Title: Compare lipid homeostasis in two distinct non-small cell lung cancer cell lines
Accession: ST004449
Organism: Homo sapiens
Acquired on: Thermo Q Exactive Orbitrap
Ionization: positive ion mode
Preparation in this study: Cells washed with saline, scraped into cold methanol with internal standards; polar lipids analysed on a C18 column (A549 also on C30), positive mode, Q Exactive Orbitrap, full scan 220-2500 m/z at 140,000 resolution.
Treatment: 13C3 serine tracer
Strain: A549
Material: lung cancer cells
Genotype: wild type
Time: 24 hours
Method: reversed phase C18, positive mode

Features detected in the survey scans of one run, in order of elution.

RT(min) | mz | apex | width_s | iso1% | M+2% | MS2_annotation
12.16 | 1484.1039 | 1.3e7 | 5 | 88 | 48 |
12.16 | 1506.0843 | 7.7e6 | 4 | 99 | 63 |
12.16 | 1494.1479 | 4.3e6 | 5 | 122 | 87 |
12.18 | 669.3330 | 2.7e8 | 5 | 30 | 6 |
12.18 | 768.5872 | 4.9e7 | 7 | 51 | 15 | PC O-36:4, C44H82NO7P [M+H]+
12.18 | 774.5410 | 2.6e7 | 7 | 51 | 16 | C45H77NO7P+
12.18 | 780.6318 | 6.9e6 | 7 | 50 | - |
12.18 | 822.6002 | 4.8e6 | 12 | 40 | - |
12.18 | 706.5717 | 4.0e6 | 6 | 52 | - |
12.18 | 796.5241 | 3.1e6 | 9 | 57 | - |
12.19 | 744.5891 | 2.0e7 | 11 | 47 | 10 |
12.19 | 783.0671 | 7.0e6 | 9 | 28 | - |
12.19 | 1163.3580 | 5.8e6 | 7 | 73 | - |
12.19 | 1528.1676 | 3.7e6 | 6 | 72 | 43 |
12.21 | 760.5843 | 3.4e9 | 8 | 47 | 13 | PC 34:1, C42H82NO8P [M+H]+
12.21 | 798.5390 | 6.5e6 | 10 | 54 | 24 |
12.21 | 1542.6454 | 2.9e6 | 6 | 61 | - |
12.22 | 782.5651 | 2.5e8 | 10 | 48 | - | C42H82NNaO8P+
12.22 | 1520.1615 | 1.5e8 | 6 | 90 | 47 |
12.22 | 1542.1440 | 1.6e7 | 7 | 108 | 63 |
12.22 | 1478.1141 | 1.0e7 | 5 | 78 | 73 |
12.22 | 1162.3548 | 5.6e6 | 8 | 145 | - |
12.22 | 1500.0961 | 3.9e6 | 7 | 95 | 68 |
12.22 | 712.5247 | 3.1e6 | 5 | 42 | - |
12.23 | 718.5372 | 1.6e8 | 7 | 47 | 32 | C39H77NO8P+
12.23 | 833.6731 | 1.6e7 | 7 | 53 | 15 |
12.23 | 577.5174 | 1.3e7 | 7 | 36 | 11 |
12.25 | 1510.1166 | 6.5e6 | 6 | 83 | 57 |
12.25 | 818.6049 | 4.9e6 | 7 | - | - | PC O-40:7, C48H84NO7P [M+H]+
12.25 | 1570.1764 | 3.6e6 | 12 | 95 | - |
12.25 | 730.5730 | 3.4e6 | 8 | 35 | - |
12.26 | 750.5429 | 1.5e8 | 6 | 45 | 16 | C43H77NO7P+
12.26 | 740.5197 | 1.5e7 | 8 | 40 | - |
12.26 | 1532.0955 | 3.1e6 | 5 | 100 | 80 |
12.28 | 864.5692 | 9.6e6 | 11 | 51 | 18 |
12.28 | 860.6146 | 8.9e6 | 8 | 63 | - |
12.28 | 733.6203 | 7.3e6 | 7 | 64 | 89 |
12.28 | 688.5257 | 4.8e6 | 7 | 47 | - | C38H75NO7P+
12.29 | 748.5851 | 2.5e7 | 7 | 47 | - |
12.29 | 772.5233 | 2.1e7 | 7 | 45 | - |
